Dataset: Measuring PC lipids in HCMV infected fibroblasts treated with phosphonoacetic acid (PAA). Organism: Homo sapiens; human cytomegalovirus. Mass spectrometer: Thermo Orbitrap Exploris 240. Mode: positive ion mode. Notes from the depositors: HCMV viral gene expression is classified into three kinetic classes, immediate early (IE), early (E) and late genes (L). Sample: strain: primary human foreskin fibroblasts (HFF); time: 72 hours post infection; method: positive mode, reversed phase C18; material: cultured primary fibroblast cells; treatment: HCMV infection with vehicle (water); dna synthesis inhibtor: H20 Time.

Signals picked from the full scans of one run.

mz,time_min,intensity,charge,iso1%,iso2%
850.5102,26.92,1.5e5,-,-,-
251.0468,26.94,3.0e5,-,-,-
584.4730,26.94,2.5e5,1,43,-
343.2115,26.94,1.6e5,-,-,-
447.3467,26.94,1.3e5,-,-,-
906.2596,26.94,1.1e5,-,-,-
443.3342,26.94,7.4e4,-,-,-
219.1743,26.95,4.5e5,1,20,-
452.3944,26.95,2.1e5,-,-,-
834.2396,26.95,2.0e5,-,-,-
686.5412,26.95,1.1e5,-,-,-
236.1726,26.95,1.1e5,-,-,-
331.2842,26.95,8.4e4,-,-,-
279.2487,26.97,1.6e5,-,-,-
492.1658,26.97,1.2e5,-,-,-
408.3684,26.97,1.0e5,-,-,-
790.5588,26.97,9.1e4,-,-,-
282.2790,26.97,8.7e4,-,-,-
640.2974,26.97,8.0e4,-,-,-
732.5528,26.97,6.9e4,-,-,-
353.2662,26.98,3.1e5,1,22,-
496.4205,26.98,2.2e5,-,-,-
642.5145,26.98,9.5e4,-,-,-
273.0621,26.98,7.5e4,-,-,-
303.2253,27.00,2.1e5,-,-,-
512.5230,27.00,1.2e5,-,-,-
554.4621,27.00,1.0e5,-,-,-
430.8883,27.00,8.2e4,-,-,-
628.1945,27.02,2.0e5,1,50,-
313.2737,27.02,1.3e5,-,-,-
938.5625,27.02,1.3e5,-,-,-
511.5196,27.03,1.8e5,-,-,-
476.9061,27.03,8.9e4,-,-,-
699.2553,27.05,1.1e5,-,-,-
278.2454,27.06,6.9e5,-,-,-
457.4362,27.06,3.3e5,1,24,-
385.3506,27.06,1.9e5,-,-,-
593.4419,27.06,1.5e5,-,-,-
611.1848,27.06,1.4e5,-,-,-
310.3105,27.06,1.3e5,-,-,-
406.3292,27.08,4.4e5,-,-,-
486.4710,27.08,2.8e5,-,-,-
492.8838,27.08,2.0e5,-,-,-
428.3844,27.08,1.7e5,-,-,-
444.4240,27.08,1.6e5,-,-,-
539.5507,27.08,1.5e5,-,-,-
750.5589,27.08,1.2e5,-,-,-
343.3684,27.08,1.2e5,-,-,-
340.3489,27.10,9.9e4,-,-,-
239.2248,27.10,8.6e4,-,-,-
251.1640,27.10,7.0e4,-,-,-
878.5771,27.11,2.0e5,-,-,-
419.3155,27.11,8.9e4,-,-,-
321.3153,27.11,8.6e4,-,-,-
485.4675,27.13,7.5e5,-,-,-
384.3473,27.13,5.5e5,-,-,-
471.4518,27.13,4.7e5,-,-,-
443.4206,27.13,3.7e5,-,-,-
345.2997,27.13,1.2e5,-,-,-
283.2630,27.14,3.3e5,-,-,-
270.2791,27.14,1.6e5,-,-,-
663.4535,27.14,1.2e5,-,-,-
282.2216,27.16,3.3e5,-,-,-
356.9093,27.16,1.6e5,-,-,-
640.2974,27.16,1.1e5,-,-,-
624.2360,27.16,1.1e5,-,-,-
294.9388,27.18,1.9e5,-,-,-
703.2142,27.18,1.7e5,-,-,-
307.2802,27.18,1.6e5,-,-,-
352.8975,27.18,1.3e5,-,-,-
566.8881,27.18,1.1e5,-,-,-
628.8586,27.18,1.1e5,-,-,-
484.3502,27.18,7.5e4,-,-,-
341.3051,27.19,1.9e5,-,-,-
362.9262,27.19,1.7e5,-,-,-
210.2046,27.19,1.2e5,-,-,-
289.2097,27.19,1.1e5,-,-,-
687.2021,27.19,8.0e4,-,-,-
567.5817,27.21,1.7e5,-,-,-
483.3468,27.22,3.1e5,-,-,-
423.3264,27.22,1.8e5,-,-,-
790.5592,27.22,1.2e5,-,-,-
381.2976,27.24,4.9e5,1,25,-
306.2767,27.26,6.2e5,-,-,-
906.5730,27.26,3.6e5,-,-,-
424.8966,27.26,2.5e5,-,-,-
696.5537,27.26,2.4e5,-,-,-
248.0254,27.27,1.4e5,-,-,-
257.1875,27.29,2.5e5,-,-,-
226.2165,27.29,1.6e5,-,-,-
430.9135,27.30,3.2e5,-,-,-
532.4358,27.32,2.4e5,-,-,-
564.4252,27.34,2.4e5,-,-,-
214.2164,27.35,2.4e5,-,-,-
425.4463,27.37,4.4e5,-,-,-
311.2943,27.38,2.4e5,-,-,-
520.3988,27.38,2.4e5,-,-,-
518.3834,27.40,2.4e5,-,-,-
590.4775,27.42,2.5e5,-,-,-
686.2007,27.43,3.2e5,-,-,-
436.3419,27.46,7.7e5,-,-,-
490.3889,27.46,7.7e5,-,-,-
422.3264,27.46,4.2e5,-,-,-
200.2009,27.46,4.1e5,-,-,-
212.2009,27.46,4.1e5,-,-,-
550.4099,27.46,3.5e5,-,-,-
560.4305,27.46,3.1e5,-,-,-
430.3890,27.48,5.6e5,-,-,-
549.2407,27.48,4.8e5,-,-,-
532.3991,27.48,4.7e5,-,-,-
225.1961,27.50,6.6e5,-,-,-
592.4568,27.50,4.3e5,-,-,-
544.4356,27.50,4.1e5,-,-,-
564.4256,27.50,3.1e5,-,-,-
408.3107,27.50,2.8e5,-,-,-
783.5746,27.51,4.8e5,-,-,-
610.1840,27.51,3.1e5,-,-,-
444.4045,27.51,2.6e5,-,-,-
430.9135,27.53,3.9e5,-,-,-
578.4412,27.53,3.3e5,-,-,-
312.3261,27.54,6.8e5,-,-,-
472.4360,27.54,6.3e5,-,-,-
546.4150,27.54,3.9e5,-,-,-
507.3873,27.56,5.8e5,-,-,-
934.6402,27.56,4.6e5,-,-,-
490.3158,27.56,4.2e5,-,-,-
360.3237,27.61,3.0e5,-,-,-
317.2410,27.61,2.6e5,-,-,-
764.5739,27.61,2.0e5,-,-,-
226.2166,27.61,1.9e5,-,-,-
256.0461,27.61,1.8e5,-,-,-
321.3151,27.61,1.7e5,-,-,-
562.4017,27.62,2.4e5,-,-,-
439.4620,27.62,1.9e5,-,-,-
352.8974,27.62,1.3e5,-,-,-
340.3483,27.62,1.3e5,-,-,-
296.2154,27.64,6.3e5,-,-,-
548.3858,27.64,2.9e5,1,53,-
560.8707,27.64,1.4e5,-,-,-
356.9093,27.64,1.3e5,-,-,-
283.2631,27.64,1.1e5,-,-,-
491.3926,27.64,9.3e4,-,-,-
279.0934,27.64,8.1e4,-,-,-
1170.7451,27.66,2.1e5,1,113,-
750.5582,27.66,1.6e5,-,-,-
497.3814,27.66,8.3e4,-,-,-
244.2271,27.66,8.0e4,-,-,-
310.2311,27.67,2.1e5,-,-,-
696.8458,27.67,9.3e4,-,-,-
379.9166,27.67,8.0e4,-,-,-
556.2548,27.69,2.4e5,1,46,-
367.2632,27.69,2.0e5,-,-,-
728.5613,27.69,8.7e4,-,-,-
226.1996,27.69,8.6e4,-,-,-
467.4934,27.70,4.0e5,1,30,-
216.1958,27.70,1.6e5,-,-,-
765.5772,27.70,9.9e4,-,-,-
240.2323,27.70,9.5e4,-,-,-
482.8555,27.70,9.5e4,-,-,-
221.1172,27.70,8.0e4,-,-,-
338.2842,27.72,4.7e5,-,-,-
453.4777,27.72,3.5e5,1,30,-
488.8721,27.72,6.7e4,-,-,-
201.2042,27.72,6.6e4,-,-,-
419.3157,27.74,3.6e5,1,36,-
520.4359,27.74,2.2e5,1,40,-
441.2975,27.74,1.3e5,-,-,-
388.3555,27.74,8.6e4,-,-,-
424.8968,27.75,2.2e5,-,-,-
423.3256,27.75,2.2e5,1,35,-
294.9388,27.75,1.9e5,-,-,-
278.2454,27.75,1.0e5,-,-,-
628.8588,27.75,8.4e4,-,-,-
492.8839,27.77,1.8e5,-,-,-
228.2321,27.77,1.2e5,-,-,-
640.2976,27.77,7.0e4,-,-,-
362.9263,27.80,2.2e5,-,-,-
339.2876,27.80,1.2e5,-,-,-
634.8759,27.80,9.0e4,-,-,-
962.6344,27.82,4.5e5,1,49,20
1004.6824,27.82,1.1e5,1,69,-
983.5649,27.82,1.1e5,-,-,-
1046.7288,27.82,1.1e5,-,-,-
513.8423,27.85,1.4e5,-,-,-
248.0255,27.86,8.0e4,-,-,-
463.4256,27.88,1.4e5,-,-,-
513.8424,28.32,4.1e5,1,17,-
485.8112,28.32,2.1e5,-,-,-
467.8370,28.32,1.9e5,-,-,-
471.7956,28.32,1.8e5,-,-,-
453.7847,28.32,1.2e5,-,-,-
470.8114,28.32,8.0e4,-,-,-
350.9824,28.32,6.6e4,-,-,-
513.8425,28.58,8.6e4,-,-,-
350.9823,28.58,6.6e4,-,-,-
513.8425,28.84,6.9e4,-,-,-
513.8424,29.27,6.5e4,-,-,-
513.8423,29.45,1.5e5,-,-,-
350.9824,29.45,1.2e5,-,-,-
379.0138,29.45,7.2e4,-,-,-
513.8424,29.63,3.9e5,1,15,-
485.8112,29.63,1.9e5,-,-,-
467.8368,29.63,1.4e5,-,-,-
453.7849,29.63,1.1e5,-,-,-
350.9824,29.63,1.1e5,-,-,-
379.0139,29.63,9.1e4,-,-,-
470.8114,29.63,8.9e4,-,-,-
439.8057,29.63,8.6e4,-,-,-
511.8470,29.63,8.2e4,-,-,-
471.7955,29.64,1.2e5,-,-,-
453.8581,29.64,6.7e4,-,-,-
